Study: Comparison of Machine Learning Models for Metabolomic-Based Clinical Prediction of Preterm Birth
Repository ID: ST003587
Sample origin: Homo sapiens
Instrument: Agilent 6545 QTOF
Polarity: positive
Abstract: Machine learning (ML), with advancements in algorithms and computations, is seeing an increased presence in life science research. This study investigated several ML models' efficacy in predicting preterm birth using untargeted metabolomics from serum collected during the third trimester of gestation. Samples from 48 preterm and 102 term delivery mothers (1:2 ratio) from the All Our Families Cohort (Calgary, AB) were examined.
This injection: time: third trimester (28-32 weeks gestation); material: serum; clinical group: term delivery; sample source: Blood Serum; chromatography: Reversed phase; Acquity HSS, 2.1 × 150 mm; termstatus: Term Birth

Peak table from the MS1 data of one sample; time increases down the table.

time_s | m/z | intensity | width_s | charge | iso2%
421 | 169.086 | 1.3e3 | 10 | - | -
422 | 121.101 | 6.0e2 | 6 | - | -
422 | 324.177 | 5.9e2 | 4 | - | -
422 | 295.114 | 2.5e3 | 4 | 1 | -
422 | 237.109 | 1.5e3 | 6 | - | -
422 | 343.090 | 9.7e2 | 3 | - | -
422 | 194.121 | 6.9e2 | 7 | - | -
422 | 209.151 | 6.1e2 | 7 | - | -
423 | 186.148 | 2.4e3 | 4 | - | -
423 | 173.165 | 1.0e3 | 4 | - | -
423 | 426.283 | 6.8e2 | 3 | - | -
423 | 483.254 | 7.1e2 | 4 | - | -
424 | 265.140 | 1.5e3 | 36 | - | -
424 | 233.114 | 4.4e3 | 4 | 1 | -
424 | 337.197 | 1.0e3 | 4 | - | -
424 | 237.164 | 6.9e2 | 6 | - | -
424 | 383.202 | 6.9e2 | 7 | - | -
425 | 447.291 | 8.8e2 | 7 | - | -
425 | 491.317 | 7.1e2 | 8 | - | -
425 | 292.151 | 3.0e3 | 3 | - | -
425 | 221.114 | 2.5e3 | 4 | 1 | -
425 | 189.022 | 1.3e3 | 4 | - | -
425 | 535.343 | 1.2e3 | 8 | 1 | -
425 | 291.018 | 8.5e2 | 3 | - | -
425 | 292.189 | 6.6e2 | 4 | - | -
425 | 236.161 | 4.3e3 | 8 | - | -
425 | 223.130 | 1.7e3 | 4 | 1 | -
425 | 421.181 | 1.6e3 | 3 | - | -
425 | 133.064 | 1.2e3 | 4 | - | -
425 | 230.048 | 1.1e3 | 4 | - | -
425 | 119.085 | 8.3e2 | 4 | - | -
425 | 236.065 | 6.9e2 | 3 | - | -
426 | 235.027 | 8.8e2 | 4 | - | -
426 | 216.099 | 8.4e2 | 4 | - | -
426 | 291.119 | 2.0e3 | 5 | - | -
426 | 253.104 | 4.4e3 | 4 | 1 | -
426 | 296.219 | 6.1e2 | 3 | - | -
427 | 579.369 | 1.7e3 | 9 | - | -
427 | 211.094 | 6.0e2 | 5 | - | -
427 | 315.177 | 3.6e3 | 4 | 1 | -
427 | 623.395 | 2.1e3 | 9 | 1 | -
427 | 407.202 | 1.6e3 | 4 | 1 | -
427 | 128.951 | 1.4e3 | 90 | - | -
427 | 220.169 | 6.3e2 | 4 | - | -
428 | 367.218 | 1.7e3 | 7 | - | -
428 | 327.176 | 9.8e2 | 4 | - | -
428 | 153.127 | 8.5e2 | 4 | - | -
428 | 668.424 | 7.3e2 | 8 | - | -
428 | 171.138 | 6.8e2 | 4 | - | -
428 | 158.962 | 3.3e3 | 89 | - | -
428 | 389.232 | 2.0e3 | 7 | 2 | -
429 | 341.192 | 4.0e3 | 4 | 1 | -
429 | 711.448 | 1.5e3 | 10 | 1 | -
429 | 309.130 | 3.4e3 | 4 | 1 | -
429 | 667.422 | 2.2e3 | 9 | - | -
429 | 411.244 | 2.1e3 | 9 | 2 | -
429 | 142.041 | 6.7e2 | 4 | - | -
430 | 163.075 | 3.0e3 | 9 | 1 | -
430 | 269.136 | 1.0e3 | 6 | - | -
430 | 799.500 | 6.9e2 | 10 | - | -
430 | 433.258 | 2.0e3 | 9 | 2 | -
430 | 145.065 | 1.1e3 | 4 | - | -
430 | 209.114 | 4.4e3 | 4 | 1 | -
430 | 284.959 | 1.1e3 | 4 | - | -
430 | 537.301 | 1.1e3 | 3 | 1 | -
430 | 117.069 | 7.6e2 | 4 | - | -
430 | 205.120 | 7.4e2 | 4 | - | -
430 | 295.069 | 6.8e2 | 5 | - | -
431 | 755.474 | 9.5e2 | 10 | 1 | -
431 | 286.957 | 8.9e2 | 4 | - | -
431 | 583.307 | 6.4e2 | 4 | - | -
431 | 238.103 | 6.1e2 | 3 | - | -
431 | 329.102 | 1.8e3 | 3 | 1 | 43
431 | 398.108 | 9.0e2 | 6 | - | -
431 | 227.059 | 4.8e3 | 4 | 1 | -
431 | 359.136 | 3.7e3 | 4 | 1 | -
431 | 125.096 | 2.4e3 | 3 | - | -
431 | 615.307 | 2.2e3 | 2 | 1 | -
431 | 328.095 | 2.0e3 | 4 | - | -
431 | 609.290 | 1.7e3 | 3 | 1 | -
431 | 602.273 | 1.7e3 | 2 | - | -
431 | 292.211 | 1.3e3 | 4 | - | -
431 | 185.569 | 1.3e3 | 3 | - | -
431 | 369.122 | 1.1e3 | 4 | 1 | -
431 | 203.093 | 9.4e2 | 4 | - | -
431 | 169.595 | 8.7e2 | 4 | - | -
431 | 575.278 | 8.6e2 | 3 | - | -
431 | 354.157 | 7.7e2 | 3 | - | -
431 | 404.125 | 7.2e2 | 8 | - | -
431 | 678.302 | 7.2e2 | 2 | - | -
431 | 153.090 | 6.4e2 | 4 | - | -
431 | 179.580 | 6.3e2 | 4 | - | -
432 | 239.163 | 3.2e3 | 4 | 1 | -
432 | 382.143 | 3.1e3 | 6 | 1 | -
432 | 320.182 | 2.8e3 | 3 | 1 | -
432 | 171.102 | 2.7e3 | 4 | - | -
432 | 158.153 | 1.9e3 | 4 | - | -
432 | 889.485 | 1.5e3 | 2 | 1 | -
432 | 221.153 | 1.3e3 | 4 | - | -
432 | 603.279 | 1.3e3 | 3 | 1 | 47
432 | 376.126 | 1.2e3 | 4 | - | -
432 | 107.086 | 7.8e2 | 4 | - | -
432 | 143.107 | 6.3e2 | 4 | - | -
432 | 301.197 | 2.5e3 | 4 | 1 | -
432 | 295.157 | 1.0e3 | 2 | - | -
432 | 209.048 | 6.7e2 | 4 | - | -
432 | 455.270 | 1.8e3 | 9 | 2 | -
432 | 477.285 | 1.5e3 | 9 | 2 | -
432 | 321.166 | 1.1e3 | 10 | - | -
432 | 393.187 | 9.2e2 | 4 | - | -
433 | 373.218 | 1.7e3 | 6 | - | -
433 | 499.296 | 1.3e3 | 9 | 2 | -
433 | 353.192 | 9.3e2 | 4 | - | -
433 | 277.119 | 8.3e2 | 2 | - | -
433 | 324.213 | 6.7e2 | 3 | - | -
434 | 421.181 | 1.3e3 | 5 | - | -
434 | 345.203 | 8.3e2 | 3 | - | -
434 | 466.312 | 8.0e2 | 4 | - | -
434 | 285.166 | 7.6e2 | 7 | - | -
434 | 181.085 | 2.3e3 | 4 | - | -
434 | 239.127 | 7.0e2 | 2 | - | -
434 | 160.544 | 6.6e2 | 2 | - | -
434 | 223.096 | 2.8e3 | 3 | 1 | -
434 | 313.160 | 1.5e3 | 4 | - | -
434 | 521.309 | 1.1e3 | 9 | 2 | -
434 | 488.299 | 7.9e2 | 4 | 1 | -
434 | 543.322 | 7.7e2 | 8 | 2 | -
435 | 263.088 | 6.4e2 | 4 | - | -
435 | 285.070 | 7.1e2 | 4 | - | -
435 | 339.176 | 2.8e3 | 5 | 1 | -
435 | 531.282 | 1.9e3 | 3 | 1 | -
435 | 358.182 | 8.4e2 | 3 | - | -
435 | 248.117 | 7.7e2 | 3 | - | -
435 | 546.247 | 6.9e2 | 3 | 1 | -
435 | 217.120 | 6.1e2 | 6 | - | -
435 | 195.137 | 5.9e2 | 11 | - | -
436 | 375.220 | 2.1e3 | 3 | 2 | -
436 | 150.071 | 1.6e3 | 5 | - | -
436 | 320.101 | 4.5e3 | 4 | 1 | -
436 | 131.001 | 4.4e3 | 5 | - | -
436 | 127.112 | 4.0e3 | 4 | 1 | -
436 | 521.262 | 2.6e3 | 3 | 1 | -
436 | 490.220 | 1.9e3 | 3 | 1 | -
436 | 188.000 | 1.7e3 | 4 | - | -
436 | 411.197 | 1.6e3 | 6 | - | -
436 | 57.070 | 1.5e3 | 5 | - | -
436 | 538.251 | 1.2e3 | 3 | - | -
436 | 364.117 | 7.7e2 | 3 | - | -
436 | 371.097 | 7.6e2 | 5 | - | -
436 | 247.125 | 7.0e2 | 2 | - | -
436 | 565.335 | 6.1e2 | 8 | 2 | -
436 | 345.223 | 3.0e3 | 11 | - | -
436 | 172.028 | 2.0e3 | 5 | - | -
436 | 313.096 | 1.9e3 | 5 | - | -
436 | 230.143 | 1.2e3 | 3 | 2 | -
436 | 255.114 | 1.1e3 | 4 | - | -
436 | 145.122 | 6.7e2 | 5 | - | -
437 | 170.083 | 1.7e3 | 5 | - | -
437 | 109.101 | 1.1e3 | 5 | - | -
437 | 246.118 | 1.0e3 | 3 | - | -
437 | 175.080 | 8.7e2 | 6 | - | -
437 | 190.000 | 7.5e2 | 4 | - | -
437 | 327.140 | 1.0e3 | 6 | - | -
437 | 397.181 | 8.6e2 | 5 | - | -
437 | 208.169 | 9.0e2 | 4 | - | -
437 | 342.151 | 6.7e2 | 3 | - | -
437 | 191.104 | 6.5e2 | 4 | - | -
438 | 499.249 | 3.2e3 | 4 | 1 | -
438 | 386.252 | 2.5e3 | 3 | 1 | -
438 | 265.176 | 4.1e3 | 7 | 1 | -
438 | 295.069 | 1.6e3 | 3 | - | -
438 | 440.247 | 6.5e2 | 8 | - | -
439 | 389.249 | 4.1e3 | 10 | - | -
439 | 410.288 | 1.4e3 | 3 | 1 | -
439 | 123.080 | 7.1e2 | 8 | - | -
439 | 434.278 | 6.7e2 | 10 | - | -
439 | 247.129 | 2.3e3 | 4 | - | -
440 | 418.234 | 6.5e2 | 8 | - | -
440 | 433.274 | 2.7e3 | 11 | - | -
440 | 185.154 | 5.9e2 | 4 | - | -
441 | 477.301 | 1.6e3 | 10 | - | -
441 | 329.194 | 1.6e3 | 4 | 1 | -
441 | 163.075 | 3.1e3 | 4 | 1 | -
441 | 193.119 | 2.1e3 | 5 | - | -
441 | 255.156 | 1.3e3 | 4 | - | -
441 | 346.225 | 6.7e2 | 9 | - | -
442 | 239.127 | 3.3e3 | 4 | - | -
442 | 249.109 | 1.9e3 | 5 | - | -
442 | 275.123 | 1.1e3 | 4 | - | -
442 | 70.991 | 6.0e2 | 9 | - | -
442 | 277.139 | 1.8e3 | 5 | 1 | -
442 | 105.033 | 8.6e2 | 4 | - | -
442 | 90.507 | 2.8e3 | 9 | - | -
442 | 271.049 | 2.0e3 | 4 | - | -
442 | 463.190 | 1.9e3 | 3 | 1 | -
442 | 206.088 | 1.7e3 | 3 | - | -
442 | 84.960 | 1.5e3 | 8 | - | -
442 | 323.079 | 1.4e3 | 3 | - | -
442 | 159.554 | 1.3e3 | 4 | - | -
442 | 215.058 | 1.1e3 | 3 | - | -
